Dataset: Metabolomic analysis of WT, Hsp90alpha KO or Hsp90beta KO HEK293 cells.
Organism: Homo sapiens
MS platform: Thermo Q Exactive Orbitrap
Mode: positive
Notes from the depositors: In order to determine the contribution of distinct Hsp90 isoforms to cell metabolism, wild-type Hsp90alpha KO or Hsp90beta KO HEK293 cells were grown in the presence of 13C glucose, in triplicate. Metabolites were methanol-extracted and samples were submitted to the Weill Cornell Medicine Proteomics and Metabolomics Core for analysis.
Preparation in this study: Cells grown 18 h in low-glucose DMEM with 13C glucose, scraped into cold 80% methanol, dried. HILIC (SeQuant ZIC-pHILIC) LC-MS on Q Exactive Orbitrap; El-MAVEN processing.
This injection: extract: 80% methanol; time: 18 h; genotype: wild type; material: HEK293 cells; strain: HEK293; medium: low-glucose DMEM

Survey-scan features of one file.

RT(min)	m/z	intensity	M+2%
15.20	130.091	8.4e4	-
15.20	263.087	8.1e4	-
15.20	513.130	8.0e4	-
15.20	372.035	7.9e4	-
15.20	415.153	4.3e4	-
15.20	130.093	4.1e4	-
15.20	413.176	3.5e4	-
15.20	110.071	3.1e4	-
15.20	315.186	3.0e4	-
15.22	452.198	3.2e5	9
15.22	328.074	2.6e5	-
15.22	147.107	2.4e5	-
15.22	446.083	2.2e5	-
15.22	147.108	1.5e5	-
15.22	100.112	9.3e4	-
15.22	387.030	7.3e4	-
15.22	511.155	6.6e4	-
15.22	149.023	4.4e4	-
15.22	154.086	3.5e4	-
15.22	172.133	3.4e4	-
15.22	208.154	3.1e4	-
15.24	291.113	8.6e4	-
15.24	134.071	3.5e4	-
15.24	129.054	3.1e4	-
15.26	103.086	1.6e5	-
15.26	110.060	7.2e4	-
15.26	146.117	3.6e4	-
15.26	153.102	3.5e4	-
15.28	365.035	3.1e4	-
15.30	327.079	5.0e4	-
15.30	76.076	4.5e4	-
15.30	138.066	4.4e4	-
15.30	157.097	3.9e4	-
15.32	672.109	2.9e4	-
15.36	364.049	7.5e4	-
15.39	175.107	6.3e4	-
15.39	673.112	3.1e4	-
15.39	154.061	3.0e4	-
15.41	175.109	1.4e5	-
15.41	670.102	1.2e5	-
15.43	675.119	7.7e4	-
15.43	307.059	4.4e4	-
15.43	692.084	3.5e4	-
15.45	171.095	6.1e4	-
15.45	152.056	3.2e4	-
15.45	541.024	3.2e4	-
15.45	179.127	3.1e4	-
15.47	158.092	3.1e5	-
15.47	527.007	1.5e5	-
15.47	545.980	8.7e4	-
15.47	550.997	5.7e4	-
15.47	130.154	4.5e4	-
15.49	195.123	6.9e4	-
15.49	102.132	4.3e4	-
15.51	128.107	7.8e4	-
15.51	703.125	5.2e4	-
15.51	211.096	4.9e4	-
15.51	171.102	3.8e4	-
15.51	175.133	3.2e4	-
15.51	123.092	3.1e4	-
15.53	175.125	2.4e5	-
15.53	698.108	6.8e4	-
15.55	175.129	1.2e5	-
15.55	157.108	3.6e4	-
15.57	70.065	7.8e4	-
15.57	125.107	4.6e4	-
15.57	447.207	3.8e4	-
15.60	179.090	6.7e4	-
15.60	136.112	6.6e4	-
15.60	373.321	5.0e4	-
15.60	170.117	4.0e4	-
15.60	213.075	3.0e4	-
15.62	295.077	3.7e5	-
15.62	130.097	2.6e5	-
15.62	349.230	2.2e5	-
15.62	201.066	2.1e5	-
15.62	219.083	1.3e5	-
15.62	484.053	7.1e4	-
15.62	415.036	6.3e4	-
15.62	357.074	5.8e4	-
15.62	127.098	4.7e4	-
15.62	185.165	3.8e4	-
15.64	317.059	1.4e5	-
15.64	371.212	8.0e4	-
15.64	191.164	6.4e4	-
15.64	319.119	6.0e4	-
15.64	469.189	5.4e4	-
15.64	180.074	4.0e4	-
15.64	294.206	3.9e4	-
15.64	210.170	3.4e4	-
15.64	567.166	3.4e4	-
15.64	164.107	3.0e4	-
15.66	168.123	7.9e4	-
15.66	386.206	5.8e4	-
15.66	171.138	3.7e4	-
15.66	543.116	3.0e4	-
15.66	358.184	3.0e4	-
15.68	355.085	5.0e4	-
15.68	392.129	4.8e4	-
15.68	164.143	4.2e4	-
15.68	175.094	3.4e4	-
15.72	199.108	2.9e4	-
15.74	603.084	7.5e4	-
15.74	149.071	6.7e4	-
15.74	601.077	3.2e4	-
15.74	427.052	3.2e4	-
15.76	604.087	2.2e5	23
15.76	609.104	1.1e5	-
15.76	304.248	6.1e4	-
15.78	603.023	8.4e4	-
15.78	410.026	4.7e4	-
15.78	761.172	4.4e4	-
15.78	614.059	3.2e4	-
15.78	581.041	3.1e4	-
15.81	598.067	2.6e5	12
15.81	405.009	1.6e5	12
15.81	422.035	1.0e5	-
15.81	609.043	7.4e4	-
15.81	755.152	5.2e4	-
15.83	587.060	3.1e4	-
15.87	187.107	3.9e4	-
15.89	378.114	6.3e4	-
15.89	279.159	3.9e4	-
15.91	189.134	2.3e5	-
16.00	186.022	5.9e4	-
16.02	294.001	1.1e5	-
16.02	364.098	4.3e4	-
16.04	272.019	1.7e5	-
16.04	391.978	4.6e4	-
16.04	204.032	3.7e4	-
16.17	102.124	6.2e4	-
16.17	206.055	5.4e4	-
16.21	330.072	9.5e4	-
16.32	260.010	3.1e4	-
16.32	297.916	3.0e4	-
16.34	412.894	3.6e4	-
16.34	460.836	3.3e4	-
16.37	377.926	3.5e4	-
16.37	158.922	3.4e4	-
16.41	142.050	4.0e4	-
16.43	130.154	3.8e4	-
16.47	234.077	9.5e4	-
16.50	130.154	3.9e4	-
16.52	331.944	3.5e4	-
16.54	519.016	3.1e4	-
16.56	475.053	2.4e5	9
16.56	480.069	8.3e4	-
16.56	502.051	3.0e4	-
16.58	497.034	8.5e4	-
16.67	382.865	4.8e4	-
16.69	240.925	1.1e5	-
16.69	298.944	5.7e4	-
16.69	458.847	3.3e4	-
16.69	186.912	3.0e4	-
16.71	262.907	2.3e5	-
16.71	102.124	7.3e4	-
16.71	198.001	3.7e4	-
16.71	376.892	3.0e4	-
16.73	456.858	5.0e4	-
16.76	454.869	4.1e4	-
16.78	128.953	2.6e5	-
16.78	339.970	3.1e4	-
16.80	183.975	1.5e5	-
16.80	259.961	4.0e4	-
16.82	284.888	4.2e4	-
16.82	264.011	3.7e4	-
16.82	186.112	3.0e4	-
16.84	118.123	9.0e4	-
16.89	174.112	4.2e4	-
16.89	169.086	3.4e4	-
16.91	142.123	1.1e5	-
16.91	486.000	9.3e4	-
16.91	563.970	3.9e4	-
16.91	585.952	3.3e4	-
16.91	239.128	3.2e4	-
16.93	464.017	2.5e5	-
16.95	105.042	1.9e5	-
16.97	81.053	7.4e4	-
16.97	128.143	7.1e4	-
16.97	126.091	4.2e4	-
16.97	807.068	3.7e4	-
16.97	368.046	3.5e4	-
16.97	390.348	2.9e4	-
16.99	329.005	1.9e5	-
16.99	215.157	6.9e4	-
16.99	156.102	4.6e4	-
16.99	130.163	4.4e4	-
16.99	161.071	3.2e4	-
16.99	410.176	3.1e4	-
16.99	809.044	2.9e4	-
17.01	687.109	3.7e5	15
17.01	339.103	3.1e5	-
17.01	276.071	3.0e5	-
17.01	194.045	2.8e5	-
17.01	360.032	2.2e5	-
17.01	406.055	1.9e5	-
17.01	286.055	1.9e5	-
17.01	428.037	1.1e5	-
17.01	667.103	1.1e5	-
17.01	986.196	8.5e4	-
17.01	73.902	8.4e4	-
17.01	138.091	7.6e4	-
17.01	135.055	6.9e4	-
17.01	401.050	6.1e4	-
17.01	113.071	6.1e4	-
17.01	367.134	6.0e4	-
17.01	326.089	5.5e4	-
17.01	186.185	5.1e4	-
17.01	259.190	5.0e4	-
17.01	213.142	4.7e4	-
17.01	787.062	4.6e4	-
17.01	160.097	4.6e4	-
17.01	145.133	4.4e4	-
17.01	643.146	4.4e4	-
17.01	176.034	4.3e4	-
17.01	80.517	4.0e4	-
17.01	981.240	3.8e4	-
17.01	73.901	3.4e4	-
17.01	89.060	3.4e4	-
17.01	299.086	3.2e4	-
17.01	468.182	3.2e4	-
17.01	348.070	3.0e4	-
17.03	212.055	1.7e5	-
17.03	102.131	7.5e4	-
17.03	785.086	6.8e4	-
17.03	425.139	6.5e4	-
17.03	89.115	6.5e4	-
17.03	709.092	6.4e4	-
17.03	765.080	5.2e4	-
17.03	240.050	4.9e4	-
17.03	130.164	4.5e4	-
17.03	681.097	3.7e4	-
17.03	423.032	3.5e4	-
17.03	459.049	3.4e4	-
17.03	535.077	3.2e4	-
17.05	258.060	1.3e5	-
17.05	689.085	7.1e4	-
17.05	442.023	4.0e4	-
17.05	169.097	3.6e4	-
17.07	391.284	1.6e5	-
17.07	331.002	6.4e4	-
17.07	555.146	5.9e4	-
17.07	711.067	4.4e4	-
17.07	465.993	4.1e4	-
17.07	156.138	4.1e4	-
17.07	361.036	3.5e4	-
17.07	423.082	3.3e4	-
17.07	407.058	3.3e4	-
17.07	228.064	3.1e4	-
17.07	385.072	3.1e4	-
17.09	107.070	8.8e4	-
17.09	464.004	5.7e4	-
17.09	159.157	4.8e4	-
17.09	382.014	2.9e4	-
17.11	388.022	1.4e5	-
17.11	102.124	7.1e4	-
17.11	130.154	4.4e4	-
17.11	465.021	3.9e4	-
17.13	117.102	6.5e4	-
17.13	142.086	5.2e4	-
17.16	137.071	1.1e5	-
17.16	236.113	8.0e4	-
17.16	234.133	4.9e4	-
17.16	583.962	3.1e4	-
17.16	410.004	3.1e4	-
17.18	155.081	5.3e4	-
17.18	507.981	3.0e4	-
17.22	227.060	2.9e5	-
17.22	109.084	1.8e5	-
17.22	100.076	1.5e5	-
17.22	204.045	7.8e4	-
17.22	130.154	4.0e4	-
17.24	89.071	1.9e5	-
17.24	136.089	1.3e5	-
17.24	181.163	5.3e4	-
17.24	159.065	3.2e4	-
17.26	116.143	1.0e5	-
17.26	140.082	4.9e4	-
17.26	103.125	4.2e4	-
17.28	135.101	6.8e4	-
17.31	183.974	1.3e5	-
17.31	115.095	7.7e4	-
17.35	298.944	6.8e4	-
17.35	222.005	5.8e4	-
17.35	240.011	3.7e4	-
17.35	245.071	3.1e4	-
17.37	88.076	2.3e5	-
17.37	240.925	9.7e4	-
17.37	158.037	8.8e4	-
17.37	102.124	7.1e4	-
17.37	146.154	4.8e4	-
17.37	130.154	4.4e4	-
17.37	222.914	3.9e4	-
17.37	382.865	3.6e4	-
17.37	102.132	3.4e4	-
17.37	307.018	3.1e4	-
17.39	131.118	2.4e5	-
17.39	262.906	1.9e5	-
17.39	96.044	1.3e5	-
17.39	217.107	6.2e4	-
17.39	456.858	5.0e4	-
17.39	259.961	3.9e4	-
17.39	132.077	3.9e4	-
17.39	108.057	3.3e4	-
17.39	331.944	3.3e4	-
17.39	478.840	3.0e4	-
17.41	195.977	5.4e4	-
17.41	149.060	5.0e4	-
17.41	138.086	4.8e4	-
17.41	220.925	3.4e4	-
17.41	162.907	3.1e4	-
17.44	102.131	7.8e4	-
17.44	113.107	4.6e4	-
17.44	222.000	4.0e4	-
17.44	200.932	3.9e4	-
17.44	130.155	3.7e4	-
17.44	377.926	3.5e4	-
17.44	204.922	3.4e4	-
17.46	186.034	3.7e5	-
17.46	151.096	1.6e5	-
17.46	203.060	1.2e5	-
17.46	104.992	9.2e4	-
17.46	162.034	7.0e4	-
17.46	275.978	5.3e4	-
17.46	186.912	4.4e4	-
17.46	376.892	3.8e4	-
17.46	141.091	3.4e4	-
17.46	158.922	3.1e4	-
17.48	284.888	5.1e4	-
17.48	109.076	4.1e4	-
17.48	454.869	4.0e4	-
17.48	182.982	3.6e4	-
19.52	165.051	1.8e5	-
19.52	148.060	1.8e5	-
19.54	212.095	1.3e5	-
19.54	114.066	1.2e5	-
19.54	206.055	7.8e4	-
19.54	147.113	6.5e4	-
19.54	262.981	5.0e4	-
19.54	222.005	4.5e4	-
19.59	181.028	3.3e5	-
19.59	163.133	1.7e5	-
19.59	136.062	1.5e5	-
19.59	158.012	9.6e4	-
19.59	200.023	9.5e4	-
19.59	89.107	6.5e4	-
19.59	241.049	4.5e4	-
19.59	98.975	4.3e4	-
19.59	102.055	3.9e4	-
19.59	218.984	3.5e4	-
19.59	120.065	3.4e4	-
19.63	123.079	1.7e5	-
19.63	125.090	5.8e4	-
19.63	82.052	4.7e4	-
19.70	98.071	3.2e5	-
19.70	102.128	1.8e5	-
19.70	148.060	1.5e5	-
19.70	123.079	1.4e5	-
19.70	85.076	8.8e4	-
19.70	83.060	7.8e4	-
19.70	74.096	6.2e4	-
19.70	222.055	5.1e4	-
19.70	100.063	4.8e4	-
19.70	87.092	4.6e4	-
19.70	120.065	4.4e4	-
19.70	99.079	4.1e4	-
19.70	89.107	3.8e4	-
19.79	308.091	4.9e4	-
19.79	176.961	3.7e4	-
19.79	100.063	3.7e4	-
19.79	428.036	3.1e4	-
19.79	87.092	3.0e4	-
19.91	175.119	8.6e4	-
19.91	212.095	7.5e4	-
19.91	142.948	3.8e4	-
19.93	102.055	1.2e5	-
19.93	144.982	3.5e4	-
19.95	114.091	7.5e4	-
20.02	107.070	1.1e5	-
20.02	127.049	5.0e4	-
20.04	124.081	1.8e5	-
20.07	88.112	5.7e4	-
20.07	89.059	5.6e4	-
20.07	111.044	5.4e4	-
20.09	84.044	3.9e5	-
20.09	88.075	3.8e5	-
20.09	100.039	3.7e5	-
20.09	156.076	3.6e5	-
20.09	113.071	3.5e5	-
20.09	89.071	3.3e5	-
20.09	96.055	3.0e5	-
20.09	111.091	2.9e5	-
20.09	72.068	2.9e5	-
20.09	86.060	2.9e5	-
20.09	110.071	2.8e5	-
20.09	97.076	2.7e5	-
20.09	117.066	2.6e5	-
20.09	107.060	2.6e5	-
20.09	114.066	2.4e5	-
20.09	136.087	2.4e5	-
